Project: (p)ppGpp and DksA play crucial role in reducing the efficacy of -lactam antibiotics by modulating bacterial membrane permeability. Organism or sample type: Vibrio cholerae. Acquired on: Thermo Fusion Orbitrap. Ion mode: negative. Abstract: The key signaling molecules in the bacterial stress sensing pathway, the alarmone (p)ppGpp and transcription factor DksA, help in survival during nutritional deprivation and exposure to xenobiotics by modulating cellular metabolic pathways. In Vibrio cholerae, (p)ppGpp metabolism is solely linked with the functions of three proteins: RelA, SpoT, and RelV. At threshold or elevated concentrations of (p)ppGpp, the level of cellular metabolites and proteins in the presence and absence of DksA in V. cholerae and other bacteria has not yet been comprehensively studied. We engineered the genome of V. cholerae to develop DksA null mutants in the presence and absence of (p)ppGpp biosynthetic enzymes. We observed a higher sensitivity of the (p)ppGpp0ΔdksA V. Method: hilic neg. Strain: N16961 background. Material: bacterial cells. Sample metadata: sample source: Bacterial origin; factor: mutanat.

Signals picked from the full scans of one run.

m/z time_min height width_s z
363.0347 6.23 2.2e4 11 -
334.1258 6.23 2.2e4 7 -
313.0445 6.23 2.0e4 11 -
360.9848 6.23 1.4e4 7 -
244.9391 6.23 1.3e4 7 -
638.0311 6.23 1.3e4 9 -
211.0014 6.26 4.3e4 11 -
384.9955 6.26 2.7e4 9 -
290.0996 6.26 2.5e4 7 -
164.0386 6.26 2.2e4 7 -
330.6048 6.26 1.4e4 9 -
410.0276 6.26 1.4e4 12 -
395.1261 6.26 1.4e4 7 -
169.8770 6.26 9.5e3 21 -
222.9416 6.26 9.0e3 11 -
127.0147 6.26 5.4e3 7 -
127.0512 6.29 4.4e4 7 -
243.0390 6.29 3.9e4 7 -
213.0041 6.29 3.5e4 32 -
398.0261 6.29 2.6e4 9 -
205.0354 6.29 2.2e4 25 -
364.9447 6.29 2.0e4 9 -
306.9395 6.29 1.7e4 7 -
180.0877 6.29 1.5e4 7 -
462.9218 6.29 1.5e4 7 -
358.0548 6.29 1.4e4 9 -
332.9553 6.29 1.3e4 18 -
459.0313 6.29 8.9e3 9 -
135.0306 6.29 7.5e3 27 -
445.0163 6.32 5.3e4 9 -
420.0217 6.32 4.5e4 9 -
402.0111 6.32 4.4e4 14 -
444.0329 6.32 3.5e4 12 -
88.9879 6.32 3.1e4 25 -
113.0355 6.32 3.1e4 9 -
324.9734 6.32 3.0e4 7 -
415.0051 6.32 3.0e4 9 -
421.0058 6.32 2.7e4 9 -
354.9839 6.32 2.4e4 7 -
399.0101 6.32 2.0e4 11 -
431.0362 6.32 1.9e4 11 -
505.9886 6.32 1.9e4 14 -
489.0418 6.32 1.9e4 11 -
424.9661 6.32 1.8e4 7 -
310.9940 6.32 1.7e4 9 -
537.0630 6.32 1.7e4 12 -
308.9783 6.32 1.6e4 7 -
429.0207 6.32 1.4e4 9 -
179.0197 6.32 1.3e4 21 -
136.9644 6.32 1.1e4 21 -
266.0705 6.32 8.7e3 9 -
440.0894 6.32 7.1e3 14 -
169.0142 6.32 6.2e3 27 -
236.9572 6.35 5.7e4 9 -
266.9678 6.35 5.2e4 11 -
564.7893 6.35 5.2e4 12 -
199.0013 6.35 4.2e4 11 -
526.8334 6.35 4.0e4 11 -
390.9006 6.35 3.1e4 7 -
252.9522 6.35 3.0e4 7 -
700.7223 6.35 2.9e4 14 -
180.9309 6.35 2.7e4 20 -
174.9469 6.35 2.7e4 16 -
161.0454 6.35 2.6e4 12 -
662.7665 6.35 2.6e4 11 -
460.0278 6.35 2.4e4 7 -
387.0102 6.35 2.4e4 9 -
412.8827 6.35 2.2e4 34 -
548.8155 6.35 2.1e4 12 -
554.3073 6.35 2.0e4 9 2
296.9785 6.35 1.7e4 14 -
264.9522 6.35 1.7e4 7 -
196.9507 6.35 1.7e4 9 -
229.0230 6.35 1.7e4 7 -
688.8865 6.35 1.7e4 7 -
198.9179 6.35 1.6e4 14 -
312.8690 6.35 1.6e4 18 -
366.9604 6.35 1.5e4 11 -
340.9681 6.35 1.4e4 7 -
158.9253 6.35 1.3e4 7 -
234.9006 6.35 1.2e4 18 -
482.9615 6.35 1.1e4 9 -
514.9144 6.35 9.6e3 14 -
358.9479 6.35 9.5e3 7 -
523.9993 6.35 8.4e3 11 -
612.8915 6.35 7.1e3 11 -
710.8682 6.35 6.8e3 9 -
214.9962 6.35 6.4e3 11 -
169.0869 6.35 5.4e3 48 -
447.9585 6.38 5.1e4 9 -
590.9094 6.38 4.5e4 11 -
442.0172 6.38 4.0e4 16 1
214.8919 6.38 3.7e4 18 -
545.9354 6.38 3.3e4 9 -
98.9737 6.38 3.2e4 14 -
216.9285 6.38 3.2e4 18 -
507.9795 6.38 2.8e4 7 -
628.8655 6.38 2.1e4 12 -
385.0655 6.38 2.0e4 9 -
643.9127 6.38 2.0e4 7 -
726.8422 6.38 1.7e4 11 -
378.9815 6.38 1.4e4 11 -
862.7746 6.38 9.8e3 9 -
824.8196 6.38 9.5e3 9 -
764.7979 6.38 9.4e3 12 -
341.0256 6.38 9.2e3 11 -
574.9354 6.38 9.1e3 7 -
254.9590 6.38 6.3e3 18 -
583.8915 6.41 2.5e4 7 -
485.9143 6.41 2.0e4 7 -
174.0883 6.41 1.9e4 9 -
476.9584 6.41 1.3e4 9 -
193.0240 6.41 1.1e4 18 -
252.0392 6.41 1.0e4 12 -
265.1480 6.41 7.7e3 9 -
257.2399 6.41 5.6e3 41 -
339.2001 6.41 4.4e3 25 -
178.9726 6.44 5.7e4 27 -
466.8123 6.44 5.4e4 16 -
291.0836 6.44 4.0e4 14 -
530.8882 6.44 2.0e4 12 -
169.0982 6.44 1.8e4 7 -
246.0174 6.44 1.6e4 35 -
684.7483 6.44 1.4e4 14 -
196.9448 6.44 1.3e4 25 -
285.0859 6.44 1.3e4 7 -
722.7041 6.44 1.1e4 14 -
169.8768 6.44 1.1e4 12 -
666.8212 6.44 8.6e3 12 -
373.2095 6.44 7.6e3 9 -
183.1026 6.44 6.6e3 39 -
748.8244 6.44 6.4e3 11 -
112.0402 6.44 6.3e3 46 -
164.9569 6.44 6.1e3 21 -
270.0032 6.44 5.5e3 25 -
165.0192 6.47 5.9e4 64 -
314.9057 6.47 4.0e4 27 -
504.7683 6.47 3.9e4 12 -
244.1127 6.47 3.7e4 9 -
439.0965 6.47 3.4e4 7 -
352.8615 6.47 3.1e4 25 -
602.7455 6.47 2.9e4 16 -
274.1775 6.47 2.7e4 14 -
289.1156 6.47 2.0e4 7 -
586.7715 6.47 1.9e4 18 -
200.1227 6.47 1.9e4 7 -
450.8384 6.47 1.8e4 18 -
332.8778 6.47 1.6e4 25 -
406.7914 6.47 1.2e4 25 -
738.6785 6.47 1.2e4 16 -
776.6338 6.47 8.1e3 14 -
526.7503 6.47 7.5e3 16 -
92.0252 6.47 5.8e3 39 -
141.0919 6.47 5.7e3 39 -
312.1723 6.47 5.3e3 35 -
472.8204 6.47 5.3e3 11 -
116.0069 6.47 5.3e3 9 -
250.1329 6.50 5.2e4 9 -
425.0810 6.50 3.5e4 9 -
640.7013 6.50 2.2e4 12 -
488.7943 6.50 2.0e4 16 -
252.1300 6.50 1.9e4 9 -
444.7656 6.50 1.6e4 16 -
624.7274 6.50 1.6e4 11 -
562.7272 6.50 1.3e4 14 -
542.7245 6.50 1.2e4 12 -
580.6988 6.50 1.1e4 16 -
350.8248 6.50 1.0e4 20 -
156.9252 6.50 9.0e3 32 -
288.8246 6.50 8.8e3 20 -
760.6604 6.50 8.5e3 12 -
95.0249 6.50 7.3e3 43 -
678.6573 6.50 7.1e3 9 -
506.7663 6.50 6.7e3 18 -
564.7247 6.50 6.6e3 11 -
174.0407 6.50 6.4e3 11 -
390.8175 6.50 6.3e3 16 -
281.9789 6.50 5.6e3 11 -
334.8509 6.50 5.2e3 11 -
616.6572 6.50 5.1e3 12 -
133.0504 6.50 4.4e3 19 -
306.8352 6.53 4.9e4 23 -
178.0720 6.53 3.0e4 9 -
442.7680 6.53 2.6e4 20 -
318.1308 6.53 2.4e4 7 -
308.8326 6.53 2.0e4 25 -
426.7940 6.53 1.8e4 23 -
578.7011 6.53 1.4e4 16 -
708.1205 6.53 1.3e4 7 -
480.7242 6.53 9.1e3 18 -
246.9502 6.53 7.8e3 20 -
662.6833 6.53 7.4e3 16 -
698.6597 6.53 6.3e3 9 -
600.6829 6.53 5.0e3 14 -
158.0902 6.53 4.7e3 25 -
172.8990 6.56 2.6e4 28 -
268.8794 6.56 1.2e4 23 -
428.7915 6.56 1.0e4 23 -
199.1340 6.56 9.7e3 46 -
500.7267 6.56 8.3e3 18 -
